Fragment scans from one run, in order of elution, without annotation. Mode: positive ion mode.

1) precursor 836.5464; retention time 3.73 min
Big peaks (>50%): 836.5468 | Small peaks (<15%): 184.0731; 818.5064; 695.4919; 777.4569; 818.5470; 277.2233; 653.4778; 653.4521; 777.4827; 677.4644; 279.1705; 653.5308; 124.9985

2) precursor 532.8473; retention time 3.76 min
Big peaks (>50%): 515.3597 | Mid-size peaks (15-50%): 403.2362; 233.1942; 277.2096; 532.8441 | Small peaks (<15%): 177.1115; 121.0646; 209.1190; 165.0901; 359.2073; 133.0874; 89.0600; 277.2216; 103.0414; 303.2372; 278.2141; 259.2013; 403.2228; 321.2433

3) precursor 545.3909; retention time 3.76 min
Big peaks (>50%): 545.3885 | Small peaks (<15%): 277.2175; 191.1086; 233.1870; 543.6661; 121.0627; 57.0691; 57.0794

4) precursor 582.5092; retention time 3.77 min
Big peaks (>50%): 582.5110 | Mid-size peaks (15-50%): 88.1130 | Small peaks (<15%): 88.0759

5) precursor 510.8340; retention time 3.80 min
Big peaks (>50%): 510.8270 | Mid-size peaks (15-50%): 383.2776; 271.1562; 233.1969

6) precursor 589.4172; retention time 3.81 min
Big peaks (>50%): 589.4205 | Small peaks (<15%): 233.1895; 303.2426; 277.2086; 57.0747; 147.0836

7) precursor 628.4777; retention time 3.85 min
Big peaks (>50%): 628.4791 | Small peaks (<15%): 359.2075; 471.3302; 277.2166; 618.3789; 165.0923; 121.0636; 133.0861; 209.1198; 387.2049; 177.1104; 499.3273; 626.4679; 389.3423; 184.0732; 321.2364

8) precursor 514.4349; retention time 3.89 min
Big peaks (>50%): 514.4387 | Mid-size peaks (15-50%): 385.2869; 272.1609; 384.2898; 273.1617 | Small peaks (<15%): 271.1554; 497.4153; 383.2794; 497.4039; 121.0653; 166.1002; 497.4329; 165.0955; 122.0665; 273.1809; 177.1088; 167.1000; 211.1218; 210.1187; 384.3155; 134.0840

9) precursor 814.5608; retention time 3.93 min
Big peaks (>50%): 814.5540 | Mid-size peaks (15-50%): 184.0730; 796.5450 | Small peaks (<15%): 780.5505; 673.5047; 637.4877; 714.4633; 778.5125; 655.4791; 796.6015; 726.4586; 341.2999; 714.4905; 333.2095; 796.4590; 395.3208; 389.2317

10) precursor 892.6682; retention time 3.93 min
Big peaks (>50%): 892.6691 | Small peaks (<15%): 875.6458; 875.6053; 177.1068; 749.4964; 417.3756; 265.1747; 833.4863; 184.0673; 89.0625; 133.0842

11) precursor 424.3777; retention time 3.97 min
Big peaks (>50%): 424.3794; 183.1006 | Mid-size peaks (15-50%): 295.2275 | Small peaks (<15%): 121.0649; 147.0772; 165.0927; 89.0615

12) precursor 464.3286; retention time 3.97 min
Big peaks (>50%): 464.3293 | Small peaks (<15%): 57.0722; 87.0451; 277.2176; 233.1895; 423.2718

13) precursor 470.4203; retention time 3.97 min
Big peaks (>50%): 470.4142 | Mid-size peaks (15-50%): 228.1339; 229.1309; 227.1278 | Small peaks (<15%): 166.0929; 341.2616; 340.2538; 121.0625; 122.0698; 165.0915; 339.2645; 134.0881

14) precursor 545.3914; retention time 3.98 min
Big peaks (>50%): 545.3947 | Mid-size peaks (15-50%): 277.2099 | Small peaks (<15%): 279.1586; 133.0869; 255.1573; 259.2135

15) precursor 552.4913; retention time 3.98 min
Big peaks (>50%): 552.4849 | Small peaks (<15%): 101.1140; 100.1179; 102.1242; 100.1088

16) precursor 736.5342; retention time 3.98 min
Big peaks (>50%): 736.5324 | Small peaks (<15%): 719.5151; 277.2202; 437.3430; 293.2115; 369.2513; 133.0867; 345.1980; 481.3657; 607.3826; 57.0722; 209.1255; 89.0610; 184.0709; 131.0699

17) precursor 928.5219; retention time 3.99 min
Big peaks (>50%): 885.3639 | Mid-size peaks (15-50%): 902.3967 | Small peaks (<15%): 767.2706; 886.3421; 807.3082; 277.2212; 886.3780; 184.0732; 729.2521; 233.1875; 177.1078

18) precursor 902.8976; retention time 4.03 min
Big peaks (>50%): 885.3663 | Mid-size peaks (15-50%): 886.3707 | Small peaks (<15%): 767.2896; 807.3216; 689.2430; 649.2108

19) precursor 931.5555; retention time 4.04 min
Big peaks (>50%): 931.5543 | Mid-size peaks (15-50%): 886.3633 | Small peaks (<15%): 768.2891; 915.5773; 885.3562; 808.3222; 767.2892

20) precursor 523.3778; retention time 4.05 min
Big peaks (>50%): 523.3807 | Small peaks (<15%): 121.0664

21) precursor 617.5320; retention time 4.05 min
Big peaks (>50%): 617.5358 | Small peaks (<15%): 88.1143; 530.4193; 277.2191; 57.0731; 133.0872; 184.0706

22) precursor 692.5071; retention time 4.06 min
Big peaks (>50%): 692.5094 | Mid-size peaks (15-50%): 675.4931 | Small peaks (<15%): 675.4565; 325.2290; 437.3319; 563.3508; 563.3631; 481.3701; 177.1279; 133.0852; 184.0831; 57.0731

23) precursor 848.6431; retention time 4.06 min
Big peaks (>50%): 848.6458 | Small peaks (<15%): 830.5663; 184.0733; 831.6230; 707.4855; 705.4898; 831.5984; 830.5382; 177.1092; 133.0883; 291.2358; 417.3804; 830.6249; 813.6039; 395.3067; 341.2910; 595.3606; 273.2222; 417.3663; 830.5057; 165.1012; 291.2227; 643.4457; 133.0791; 439.3426; 705.4576; 395.3264; 88.1139

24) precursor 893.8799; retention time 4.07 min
Big peaks (>50%): 885.3674 | Mid-size peaks (15-50%): 767.2824; 807.3167; 886.3739 | Small peaks (<15%): 689.2695; 876.6593; 689.2296; 88.1150; 649.2030; 729.2720

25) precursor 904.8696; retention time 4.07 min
Big peaks (>50%): 887.3737 | Mid-size peaks (15-50%): 888.3771 | Small peaks (<15%): 769.2922; 809.3271; 885.3674; 886.3724

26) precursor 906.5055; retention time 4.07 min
Big peaks (>50%): 889.3790 | Small peaks (<15%): 888.3795; 885.3639; 886.3694; 887.3729; 770.2936; 771.3011; 811.3298

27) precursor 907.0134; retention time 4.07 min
Big peaks (>50%): 889.3840; 885.3776 | Mid-size peaks (15-50%): 886.3690; 890.3882; 888.3824; 887.3805 | Small peaks (<15%): 903.4220; 771.3071; 903.3854; 770.2977; 889.6793; 767.2825; 902.3991; 890.4386; 768.2863; 889.6282

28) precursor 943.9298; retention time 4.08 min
Big peaks (>50%): 885.3631; 886.3683 | Mid-size peaks (15-50%): 905.3492; 902.3831 | Small peaks (<15%): 886.4036; 767.2811; 904.8381; 903.3952; 902.4426; 887.3725; 59.0629; 807.3047; 768.2896; 935.3478; 943.9279; 808.3143; 905.8505

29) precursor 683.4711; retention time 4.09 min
Big peaks (>50%): 683.4738 | Small peaks (<15%): 291.1537; 665.4530; 89.0600; 277.1297; 277.2201

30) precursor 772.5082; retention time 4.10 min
Big peaks (>50%): 631.4916; 597.4845; 184.0717; 754.5142 | Mid-size peaks (15-50%): 738.5088; 613.4782; 531.4109; 597.5099; 754.4857 | Small peaks (<15%): 491.3771; 654.4186; 738.5306; 643.4429; 81.0723; 614.3892; 125.0009

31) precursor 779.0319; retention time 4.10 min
Big peaks (>50%): 779.0300 | Mid-size peaks (15-50%): 291.1983 | Small peaks (<15%): 277.2150; 179.0705; 233.1891; 333.2875; 649.3911; 321.2373; 165.0899

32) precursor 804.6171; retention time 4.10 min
Big peaks (>50%): 804.6166 | Mid-size peaks (15-50%): 786.5037 | Small peaks (<15%): 787.5912; 661.4582; 663.4948; 645.4860; 417.3670; 184.0746; 535.3225; 414.2787; 645.4639; 413.2616; 177.1131; 787.5540; 335.2654; 662.4915; 801.9724; 761.4485; 696.3984; 221.1358

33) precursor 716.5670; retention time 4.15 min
Big peaks (>50%): 716.5674 | Small peaks (<15%): 699.5376; 699.3743; 573.4052; 565.2982; 417.3762; 119.0854; 431.2306; 177.1160; 291.2303; 563.2802; 133.0854; 565.3182; 235.1217; 89.0612; 714.2179; 714.2621; 699.5786; 681.4753; 285.1757; 447.2672; 147.0797; 221.1355; 389.3435; 184.0763; 539.2696; 493.3242; 275.2391

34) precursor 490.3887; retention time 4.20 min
Big peaks (>50%): 490.3901 | Mid-size peaks (15-50%): 100.1122 | Small peaks (<15%): 391.2815; 83.0885; 473.3423

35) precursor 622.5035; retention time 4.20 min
Big peaks (>50%): 622.5079; 605.4157 | Small peaks (<15%): 234.1942; 184.0791; 100.1087; 492.2982; 165.0892; 134.0911; 277.2103

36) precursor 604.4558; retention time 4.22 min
Big peaks (>50%): 604.4602 | Mid-size peaks (15-50%): 587.4333; 475.3059; 363.1826 | Small peaks (<15%): 325.2084; 437.3300; 133.0829; 213.0886; 89.0641; 475.3433

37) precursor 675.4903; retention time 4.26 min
Big peaks (>50%): 675.4927 | Mid-size peaks (15-50%): 666.9838 | Small peaks (<15%): 89.0607; 589.3707; 658.4557; 184.0739; 177.1189

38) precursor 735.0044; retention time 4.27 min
Big peaks (>50%): 735.0048 | Mid-size peaks (15-50%): 291.1958 | Small peaks (<15%): 277.2168; 179.0697; 233.1916; 605.3718; 717.5161; 493.2437; 147.0797; 321.2444; 423.2715; 165.0905; 207.0985; 133.0862; 121.0642; 311.1518; 670.4325; 732.1669; 732.6447; 259.2052; 303.2248

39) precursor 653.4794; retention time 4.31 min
Big peaks (>50%): 653.4765 | Mid-size peaks (15-50%): 644.9638; 636.4426 | Small peaks (<15%): 89.0645; 636.4675; 177.1066; 57.0744

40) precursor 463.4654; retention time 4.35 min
Big peaks (>50%): 463.4594 | Mid-size peaks (15-50%): 364.3637; 342.0294

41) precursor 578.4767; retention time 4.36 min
Big peaks (>50%): 578.4760; 561.3921 | Mid-size peaks (15-50%): 100.1115 | Small peaks (<15%): 278.2225; 83.0803; 89.0615; 560.3896; 133.0821; 279.2209; 234.1971

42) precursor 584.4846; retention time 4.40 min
Big peaks (>50%): 584.4897; 567.4649 | Mid-size peaks (15-50%): 441.3155 | Small peaks (<15%): 121.0668; 315.1860; 315.1706; 89.0630; 85.1034

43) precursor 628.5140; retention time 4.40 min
Big peaks (>50%): 628.5166 | Mid-size peaks (15-50%): 485.3475; 611.4917; 291.2259; 359.2046 | Small peaks (<15%): 335.2669; 611.5203

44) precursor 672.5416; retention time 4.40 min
Big peaks (>50%): 672.5392 | Mid-size peaks (15-50%): 655.5164; 529.3707 | Small peaks (<15%): 637.4453; 291.2326; 403.2251; 273.1831; 133.0844; 209.1212; 135.0771; 121.0591; 177.1094; 165.0892; 147.0842; 309.1885; 261.2298

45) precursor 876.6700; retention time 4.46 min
Big peaks (>50%): 876.6683 | Small peaks (<15%): 859.6498; 858.5722; 794.5174; 817.4290; 691.4695; 184.0743; 693.4549; 185.0796; 858.5329; 816.4570; 100.1143; 712.3770; 817.4478; 175.0987; 89.0603; 647.4047; 363.2380; 556.2538; 381.1731; 459.2819; 429.3566; 235.1319; 858.4998; 759.4622; 750.3993; 708.3857

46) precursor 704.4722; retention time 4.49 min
Big peaks (>50%): 704.4666 | Mid-size peaks (15-50%): 179.0697; 223.0918; 335.2226

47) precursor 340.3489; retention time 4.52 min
Big peaks (>50%): 340.3504 | Mid-size peaks (15-50%): 211.1005 | Small peaks (<15%): 200.1920; 305.3148; 323.3208; 88.1116

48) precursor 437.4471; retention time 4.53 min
Big peaks (>50%): 437.4503; 100.1139 | Small peaks (<15%): 256.9667; 83.0866; 377.2950; 377.2812

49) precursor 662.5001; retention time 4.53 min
Big peaks (>50%): 662.4941 | Mid-size peaks (15-50%): 645.4601 | Small peaks (<15%): 533.3453; 645.4913; 421.2220; 277.2177; 221.1247; 245.1886; 421.2018; 133.0635; 121.0678; 159.0848

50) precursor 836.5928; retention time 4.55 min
Big peaks (>50%): 337.2746; 385.2786 | Mid-size peaks (15-50%): 819.5114; 777.4711; 748.4481; 647.4975 | Small peaks (<15%): 777.4451; 818.5515; 565.3904; 184.0730; 818.5050; 651.5430; 277.2220; 759.4563; 635.4619; 241.1478; 819.4764; 801.4835; 801.5154; 777.4260; 777.4976; 708.4083; 689.3976; 677.4833

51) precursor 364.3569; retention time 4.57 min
Big peaks (>50%): 364.3548 | Small peaks (<15%): 83.0894

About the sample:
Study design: Rats selectively bred for low (LCR) or high (HCR) running capacity were sampled at rest or after 10 minutes of exercise. Mitochondria isolated from gastrocnemius muscle were profiled by lipidomics-style LC-MS. The design compares exercise versus rest and the two lines.
Sample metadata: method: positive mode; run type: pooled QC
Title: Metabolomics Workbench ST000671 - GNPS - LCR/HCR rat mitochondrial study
